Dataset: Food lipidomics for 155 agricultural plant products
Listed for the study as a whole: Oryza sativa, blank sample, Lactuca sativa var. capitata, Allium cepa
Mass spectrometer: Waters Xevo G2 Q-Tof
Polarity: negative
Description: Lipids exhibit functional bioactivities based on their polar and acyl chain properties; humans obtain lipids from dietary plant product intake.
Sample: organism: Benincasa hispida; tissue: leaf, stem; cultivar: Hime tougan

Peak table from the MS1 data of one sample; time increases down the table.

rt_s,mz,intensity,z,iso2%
492,322.719,3.6e2,-,-
492,136.050,2.4e2,-,-
492,116.928,2.0e2,-,-
492,695.473,7.2e2,-,-
492,300.203,2.0e2,-,-
493,694.462,3.8e2,-,-
493,101.936,2.9e2,-,-
493,123.058,2.4e2,-,-
493,938.537,3.3e2,-,-
493,693.448,6.1e2,-,-
493,485.280,2.9e2,-,-
493,692.441,2.1e2,-,-
493,322.713,3.9e2,-,-
493,137.010,1.9e2,-,-
494,870.632,2.6e2,-,-
494,219.848,4.4e2,-,-
494,324.710,2.0e2,-,-
494,199.806,4.8e2,-,-
494,734.464,2.9e2,-,-
494,699.503,2.6e2,-,-
495,695.474,6.2e2,-,-
495,144.882,5.0e2,-,-
495,300.213,2.7e2,-,-
495,952.523,2.1e2,-,-
495,121.039,2.4e2,-,-
495,219.844,2.9e2,-,-
495,720.699,2.4e2,-,-
495,146.965,2.3e2,-,-
496,696.465,2.2e2,-,-
496,756.442,2.8e2,-,-
496,120.053,2.8e2,-,-
496,127.052,2.1e2,-,-
496,697.476,2.7e2,-,-
497,693.455,7.5e2,1,-
497,139.051,2.4e2,-,-
497,141.022,2.1e2,-,-
497,320.720,2.5e2,-,-
498,219.846,3.1e2,-,-
498,182.836,2.3e2,-,-
498,672.478,3.5e2,-,-
499,124.051,2.2e2,-,-
499,150.067,3.1e2,-,-
499,148.047,2.8e2,-,-
499,243.905,2.2e2,-,-
499,255.830,2.0e2,-,-
500,754.436,2.5e2,-,-
500,120.057,1.9e2,-,-
500,121.042,1.9e2,-,-
500,130.039,2.4e2,-,-
501,106.039,4.4e2,-,-
501,195.812,7.4e2,-,-
501,146.963,3.8e2,-,-
501,136.052,3.5e2,-,-
501,159.977,3.3e2,-,-
501,732.458,4.3e2,-,-
501,146.967,3.0e2,-,-
501,148.053,2.4e2,-,-
501,692.448,2.0e2,-,-
501,565.593,3.5e2,-,-
502,180.839,7.5e2,-,-
502,697.492,3.4e2,-,-
502,166.060,2.2e2,-,-
502,691.430,5.2e2,-,-
502,485.287,3.1e2,-,-
502,124.043,2.7e2,-,-
502,142.882,3.0e2,-,-
502,134.038,2.5e2,-,-
502,322.720,3.5e2,-,-
502,221.844,2.4e2,-,-
502,696.468,2.4e2,-,-
503,697.476,2.9e2,-,-
503,565.585,2.2e2,-,-
503,199.804,4.7e2,-,-
503,123.055,1.9e2,-,-
503,148.052,3.1e2,-,-
503,162.841,3.1e2,-,-
505,121.037,4.0e2,-,-
505,801.696,2.0e2,-,-
505,124.050,2.0e2,-,-
505,320.714,3.0e2,-,-
505,754.427,3.0e2,-,-
505,769.681,4.7e2,-,-
506,564.576,3.8e2,-,-
506,691.437,3.6e2,-,-
506,770.694,2.0e2,-,-
506,430.638,2.1e2,-,-
507,670.456,5.0e2,-,-
507,199.805,4.7e2,-,-
507,937.537,4.7e2,-,-
507,221.843,2.0e2,-,-
507,124.048,3.1e2,-,-
507,951.516,2.0e2,-,-
507,101.935,3.2e2,-,-
508,780.721,4.1e2,-,-
508,672.466,3.8e2,-,-
508,136.051,3.2e2,-,-
508,144.881,5.3e2,-,-
508,106.040,4.8e2,-,-
509,219.845,2.7e2,-,-
509,221.845,2.6e2,-,-
509,195.810,6.7e2,-,-
509,732.449,2.7e2,-,-
509,754.445,2.4e2,-,-
509,121.042,2.1e2,-,-
510,122.037,3.6e2,-,-
510,734.465,3.3e2,-,-
510,257.822,2.5e2,-,-
510,120.055,1.9e2,-,-
510,299.202,6.2e2,-,-
510,952.516,3.7e2,-,-
510,758.442,3.0e2,-,-
510,261.890,2.1e2,-,-
510,672.471,3.7e2,-,-
510,243.898,2.2e2,-,-
511,199.802,4.6e2,-,-
511,693.454,7.4e2,1,-
511,255.822,2.8e2,-,-
511,134.032,2.6e2,-,-
511,221.840,2.5e2,-,-
512,146.966,4.5e2,-,-
512,320.716,3.7e2,-,-
512,148.052,2.4e2,-,-
512,696.478,2.8e2,-,-
512,699.500,2.5e2,-,-
513,691.438,4.7e2,-,-
513,195.812,7.2e2,-,-
513,938.542,4.9e2,1,-
513,732.448,4.3e2,-,-
513,221.848,4.0e2,-,-
514,219.844,4.8e2,-,-
514,166.060,2.6e2,-,-
514,162.891,2.1e2,-,-
514,142.883,5.0e2,-,-
514,134.038,3.1e2,-,-
515,672.473,4.4e2,-,-
515,162.838,2.9e2,-,-
515,698.490,2.4e2,-,-
515,106.038,2.1e2,-,-
515,672.463,3.7e2,-,-
515,937.544,3.4e2,-,-
515,697.467,3.2e2,-,-
515,757.453,2.6e2,-,-
515,101.936,2.4e2,-,-
516,673.476,2.9e2,-,-
516,756.455,2.6e2,-,-
516,758.466,2.2e2,-,-
516,691.438,3.5e2,-,-
516,121.043,2.5e2,-,-
516,101.932,1.9e2,-,-
516,257.816,2.6e2,-,-
516,754.424,2.1e2,-,-
517,130.040,2.3e2,-,-
517,123.059,2.1e2,-,-
517,123.055,2.9e2,-,-
517,937.559,2.9e2,-,-
517,320.721,2.4e2,-,-
517,102.932,4.5e2,-,-
517,127.052,3.0e2,-,-
517,148.049,2.2e2,-,-
517,756.444,2.2e2,-,-
518,695.475,5.7e2,-,-
518,816.679,5.0e2,-,-
518,134.035,2.5e2,-,-
518,734.457,2.0e2,-,-
518,694.454,4.2e2,-,-
518,219.848,3.6e2,-,-
518,146.878,2.6e2,-,-
519,939.517,2.3e2,-,-
519,136.049,2.2e2,-,-
519,187.944,2.0e2,-,-
519,320.716,3.9e2,-,-
519,221.842,2.9e2,-,-
519,758.475,2.6e2,-,-
519,691.439,3.8e2,-,-
520,219.844,4.7e2,-,-
520,122.035,2.9e2,-,-
520,756.451,4.0e2,-,-
520,696.474,3.6e2,-,-
520,160.893,2.0e2,-,-
521,937.534,4.8e2,-,-
521,146.967,3.9e2,-,-
521,138.020,2.3e2,-,-
521,670.473,3.8e2,-,-
521,106.041,2.5e2,-,-
521,159.973,7.6e2,-,-
521,754.445,1.9e2,-,-
521,142.880,2.5e2,-,-
522,695.462,5.9e2,-,-
522,320.716,3.2e2,-,-
522,672.464,5.6e2,-,-
522,758.476,2.6e2,-,-
522,299.202,5.0e2,-,-
522,187.939,3.0e2,-,-
522,162.842,2.4e2,-,-
523,695.471,5.6e2,1,-
523,219.845,4.8e2,-,-
523,221.844,3.9e2,-,-
523,951.501,2.8e2,-,-
523,159.980,2.5e2,-,-
523,939.530,2.3e2,-,-
